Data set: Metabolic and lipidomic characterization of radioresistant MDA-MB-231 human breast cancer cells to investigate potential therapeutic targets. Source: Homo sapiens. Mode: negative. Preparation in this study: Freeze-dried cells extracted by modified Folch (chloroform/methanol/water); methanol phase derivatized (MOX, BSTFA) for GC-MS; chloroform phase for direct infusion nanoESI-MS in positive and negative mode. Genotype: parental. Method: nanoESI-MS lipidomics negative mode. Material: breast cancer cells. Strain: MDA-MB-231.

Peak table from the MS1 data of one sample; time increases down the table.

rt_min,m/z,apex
0.01,766.5,2.1e3
0.01,869.5,2.0e3
0.01,817.6,1.7e3
0.01,1071.3,1.6e3
0.01,660.1,1.5e3
0.01,1082.7,1.3e3
0.01,892.7,1.3e3
0.02,632.0,2.7e3
0.02,1061.7,1.7e3
0.02,1092.7,1.4e3
0.02,883.6,2.9e3
0.02,764.5,2.3e3
0.02,571.0,1.6e3
0.02,606.3,3.6e3
0.02,597.9,3.3e3
0.02,597.5,2.7e3
0.02,693.5,1.9e3
0.02,646.4,1.8e3
0.02,654.9,1.8e3
0.02,484.1,1.7e3
0.02,627.6,1.6e3
0.02,756.9,1.2e3
0.02,614.5,2.8e3
0.02,762.1,2.4e3
0.02,766.5,2.4e3
0.02,655.3,1.8e3
0.02,655.9,1.8e3
0.02,675.1,1.6e3
0.02,650.2,1.4e3
0.03,1037.1,1.7e3
0.03,772.5,1.4e3
0.03,1042.2,2.2e3
0.03,1014.6,1.9e3
0.03,723.3,1.4e3
0.03,650.9,1.4e3
0.03,1045.5,1.3e3
0.03,848.5,1.1e3
0.03,748.7,3.4e3
0.03,591.7,2.7e3
0.03,694.6,1.5e3
0.03,508.6,2.8e3
0.03,540.4,2.6e3
0.03,548.7,1.8e3
0.03,837.0,1.5e3
0.03,721.7,2.5e3
0.03,891.5,1.8e3
0.03,1028.6,1.7e3
0.03,804.7,1.5e3
0.03,649.4,1.4e3
0.03,909.7,1.3e3
0.04,557.9,3.8e3
0.04,638.8,1.6e3
0.04,590.3,3.9e3
0.04,793.5,2.0e3
0.04,913.6,2.0e3
0.04,714.7,1.9e3
0.04,1057.6,1.8e3
0.04,1089.8,1.8e3
0.04,1096.7,1.4e3
0.04,623.9,3.2e3
0.04,646.9,1.6e3
0.04,765.5,1.2e3
0.04,580.1,3.7e3
0.04,722.6,3.1e3
0.04,758.6,3.0e3
0.04,654.2,2.2e3
0.04,1058.0,2.0e3
0.04,645.0,1.9e3
0.04,862.2,1.7e3
0.04,826.5,1.4e3
0.05,641.1,2.6e3
0.05,601.4,2.2e3
0.05,1010.7,1.2e3
0.05,1033.7,1.2e3
0.05,889.6,3.6e3
0.05,819.6,3.5e3
0.05,637.8,1.6e3
0.05,1078.7,1.5e3
0.05,1082.5,1.3e3
0.05,901.7,1.2e3
0.05,843.7,1.1e3
0.05,576.3,3.7e3
0.05,1038.0,2.2e3
0.05,1056.5,1.7e3
0.05,763.5,1.5e3
0.05,718.8,3.8e3
0.05,620.8,2.7e3
0.05,776.7,2.4e3
0.05,1037.6,2.3e3
0.05,721.7,2.1e3
0.05,1015.6,2.0e3
0.05,716.6,1.8e3
0.05,845.4,1.5e3
0.05,554.8,1.5e3
0.05,615.5,3.7e3
0.05,1030.5,2.3e3
0.05,552.8,1.9e3
0.05,626.9,1.6e3
0.05,733.3,1.6e3
0.05,734.1,1.5e3
0.05,660.1,1.3e3
0.05,1028.3,1.2e3
0.06,1068.2,2.2e3
0.06,1032.2,2.1e3
0.06,777.6,2.0e3
0.06,482.9,1.8e3
0.06,708.4,1.6e3
0.06,659.5,1.5e3
0.06,815.1,1.5e3
0.06,852.4,1.4e3
0.06,815.5,1.3e3
0.06,762.0,4.1e3
0.06,592.9,2.9e3
0.06,847.9,2.1e3
0.06,637.1,2.0e3
0.06,1011.7,1.9e3
0.06,1044.3,1.8e3
0.06,1036.9,1.7e3
0.06,756.3,1.6e3
0.06,1098.7,1.4e3
0.06,541.4,1.3e3
0.06,783.1,2.7e3
0.06,623.6,2.2e3
0.06,554.2,1.9e3
0.06,859.4,1.9e3
0.06,483.2,1.9e3
0.06,1043.7,1.6e3
0.06,733.6,1.5e3
0.06,869.5,1.5e3
0.06,1014.5,2.7e3
0.06,549.5,2.6e3
0.06,1070.0,2.2e3
0.06,404.2,1.9e3
0.06,1089.1,1.9e3
0.06,913.8,1.9e3
0.06,625.3,1.6e3
0.06,790.7,3.4e3
0.06,524.4,1.8e3
0.06,782.4,1.7e3
0.06,604.8,1.7e3
0.06,1047.2,1.5e3
0.06,776.2,1.5e3
0.06,742.6,1.4e3
0.06,706.4,1.4e3
0.06,482.3,1.4e3
0.06,803.9,1.3e3
0.07,837.4,2.4e3
0.07,1090.4,2.4e3
0.07,1093.6,2.0e3
0.07,814.4,2.0e3
0.07,1061.6,2.0e3
0.07,883.8,1.9e3
0.07,1092.4,1.8e3
0.07,627.5,1.7e3
0.07,604.1,1.6e3
0.07,772.5,1.5e3
0.07,1066.9,3.3e3
0.07,833.0,2.9e3
0.07,745.6,2.7e3
0.07,865.7,2.6e3
0.07,722.7,2.6e3
0.07,750.6,2.6e3
0.07,604.9,2.6e3
0.07,775.5,2.5e3
0.07,1069.6,2.5e3
0.07,1028.5,2.4e3
0.07,1035.2,2.3e3
0.07,862.7,2.3e3
0.07,815.7,2.1e3
0.07,909.4,2.0e3
0.07,846.7,1.9e3
0.07,1053.6,1.9e3
0.07,1044.9,1.8e3
0.07,901.6,1.6e3
0.07,778.8,1.6e3
0.07,576.0,4.1e3
0.07,748.0,3.4e3
0.07,776.5,3.4e3
0.07,598.1,3.4e3
0.07,804.5,2.7e3
0.07,775.7,2.6e3
0.07,835.1,2.5e3
0.07,1042.5,2.4e3
0.07,764.5,2.0e3
0.07,890.6,1.8e3
0.07,555.1,1.4e3
0.07,719.6,3.8e3
0.07,618.1,3.5e3
0.07,812.3,2.8e3
0.07,766.5,2.7e3
0.07,821.5,2.4e3
0.07,635.8,1.9e3
0.07,620.1,1.9e3
0.07,598.8,1.8e3
0.07,1027.6,1.4e3
0.07,861.7,3.6e3
0.07,810.1,3.1e3
0.07,558.0,3.1e3
0.07,606.0,2.7e3
0.07,599.1,2.5e3
0.07,1010.3,2.3e3
0.07,628.3,2.2e3
0.07,1030.7,2.0e3
0.07,744.7,1.9e3
0.07,874.8,1.8e3
0.07,842.5,1.7e3
0.07,647.2,1.6e3
0.07,751.7,1.6e3
0.07,717.7,1.6e3
0.07,782.9,1.5e3
0.07,840.3,1.5e3
0.07,649.4,1.5e3
0.08,638.2,2.3e3
0.08,890.6,2.0e3
0.08,732.0,2.0e3
0.08,1015.2,1.9e3
0.08,909.6,1.9e3
0.08,986.6,1.9e3
0.08,847.5,1.8e3
0.08,571.1,1.7e3
0.08,554.7,1.6e3
0.08,1054.4,1.5e3
0.08,575.8,3.9e3
0.08,614.3,3.8e3
0.08,580.5,3.7e3
0.08,580.9,3.7e3
0.08,551.7,3.0e3
0.08,1068.9,2.9e3
0.08,816.4,2.7e3
0.08,884.6,2.4e3
0.08,1059.9,2.3e3
0.08,911.6,2.3e3
0.08,654.4,2.2e3
0.08,555.3,1.2e3
0.08,552.1,3.9e3
0.08,637.0,2.5e3
0.08,1036.4,2.4e3
0.08,857.6,2.4e3
0.08,831.9,2.3e3
0.08,507.3,2.2e3
0.08,667.0,2.1e3
0.08,633.7,2.1e3
0.08,716.6,2.0e3
0.08,651.2,2.0e3
0.08,657.1,2.0e3
0.08,1097.7,1.9e3
0.08,820.4,1.9e3
0.08,647.4,1.9e3
0.08,638.5,1.8e3
0.08,732.8,1.7e3
0.08,700.4,1.5e3
0.08,629.2,1.3e3
0.08,1041.4,3.0e3
0.08,1085.4,2.5e3
0.08,839.5,2.4e3
0.08,1057.7,2.1e3
0.08,866.5,2.0e3
0.08,1071.3,1.8e3
0.08,875.4,1.8e3
0.08,1088.1,1.7e3
0.08,674.8,1.7e3
0.08,660.2,1.5e3
0.08,572.1,1.5e3
0.08,720.6,1.4e3
0.08,1082.5,1.4e3
0.09,834.5,4.0e3
0.09,508.4,3.4e3
0.09,1066.2,3.2e3
0.09,871.7,2.6e3
0.09,1037.9,2.4e3
0.09,811.1,2.3e3
0.09,644.1,2.2e3
0.09,814.4,2.2e3
0.09,1085.8,1.7e3
0.09,625.7,1.6e3
0.09,1052.7,1.5e3
0.09,822.5,1.5e3
0.09,1084.5,1.4e3
0.09,831.9,3.6e3
0.09,631.0,3.2e3
0.09,579.1,3.1e3
0.09,762.5,3.1e3
0.09,864.6,3.0e3
0.09,630.3,2.9e3
0.09,1012.5,2.8e3
0.09,1067.6,2.8e3
0.09,599.5,2.7e3
0.09,523.1,2.7e3
0.09,634.0,2.7e3
0.09,532.5,2.5e3
0.09,648.2,2.0e3
0.09,605.7,2.0e3
0.09,830.5,2.0e3
0.09,841.4,1.8e3
0.09,602.4,1.8e3
0.09,524.2,1.7e3
0.09,668.4,1.7e3
0.09,617.1,4.1e3
0.09,806.5,3.8e3
0.09,1066.1,3.6e3
0.09,606.5,3.5e3
0.09,510.6,3.5e3
0.09,631.9,3.2e3
0.09,623.3,3.1e3
0.09,635.0,2.9e3
0.09,631.5,2.8e3
0.09,1061.9,2.8e3
0.09,484.2,2.7e3
0.09,641.3,2.7e3
0.09,621.1,2.6e3
0.09,619.3,2.6e3
0.09,634.1,2.5e3
0.09,666.2,2.4e3
0.09,1088.6,2.4e3
0.09,1070.1,2.4e3
0.09,622.1,2.2e3
0.09,1042.9,2.2e3
0.09,811.8,2.1e3
0.09,1089.0,2.1e3
0.09,541.2,1.8e3
0.09,1094.2,1.7e3
0.09,861.2,2.9e3
0.09,533.4,2.6e3
0.09,1087.2,2.5e3
0.09,1035.6,2.4e3
0.09,623.9,2.3e3
0.09,1085.0,1.9e3
0.09,782.0,1.9e3
0.09,1010.6,1.8e3
0.09,1085.6,1.7e3
0.09,873.8,1.7e3
0.09,891.5,1.6e3
0.09,525.1,1.4e3
0.09,1072.7,1.3e3
0.09,832.4,3.4e3
0.09,599.9,3.2e3
0.09,816.4,2.6e3
0.09,512.0,2.6e3
0.09,857.3,2.0e3
0.09,1096.0,2.0e3
0.09,646.3,1.9e3
0.09,840.5,1.7e3
0.09,674.2,1.6e3
0.09,643.6,1.6e3
0.10,863.8,4.2e3
0.10,748.6,4.0e3
0.10,540.3,3.9e3
0.10,601.0,2.4e3
0.10,721.6,2.2e3
0.10,813.6,2.1e3
0.10,764.5,2.0e3
0.10,628.2,2.0e3
0.10,845.4,1.8e3
0.10,625.2,1.8e3
0.10,781.4,1.8e3
0.10,1112.2,1.6e3
0.10,1108.6,1.5e3
0.10,870.4,1.5e3
0.10,877.7,1.4e3
0.10,774.7,3.3e3
0.10,884.5,2.6e3
0.10,553.1,2.5e3
0.10,791.0,2.2e3
0.10,890.5,2.2e3
0.10,913.7,2.0e3
0.10,763.4,1.9e3
0.10,642.9,1.7e3
0.10,660.9,1.6e3
0.10,913.6,1.6e3
0.10,998.8,1.5e3
0.10,1093.1,1.4e3
0.10,733.9,1.3e3
0.10,643.2,2.3e3
0.10,1041.9,2.1e3
0.10,622.3,2.0e3
0.10,659.1,1.9e3
0.10,554.1,1.6e3
0.10,1083.7,1.4e3
0.10,554.9,1.3e3
0.10,509.9,3.7e3
0.10,718.8,3.3e3
0.10,1085.9,2.2e3
0.10,1056.7,2.0e3
0.10,550.0,3.5e3
0.10,642.0,2.4e3
0.10,859.6,2.4e3
0.10,484.1,2.2e3
0.10,764.7,2.1e3
0.10,1070.8,2.0e3
0.10,802.4,1.9e3
0.10,733.4,1.9e3
0.10,1094.5,1.8e3
0.10,1096.3,1.6e3
0.10,1034.7,1.4e3
0.10,817.4,1.3e3
0.11,579.9,3.8e3
0.11,793.6,2.9e3
0.11,1090.3,2.6e3
0.11,861.3,2.5e3
0.11,1087.4,2.1e3
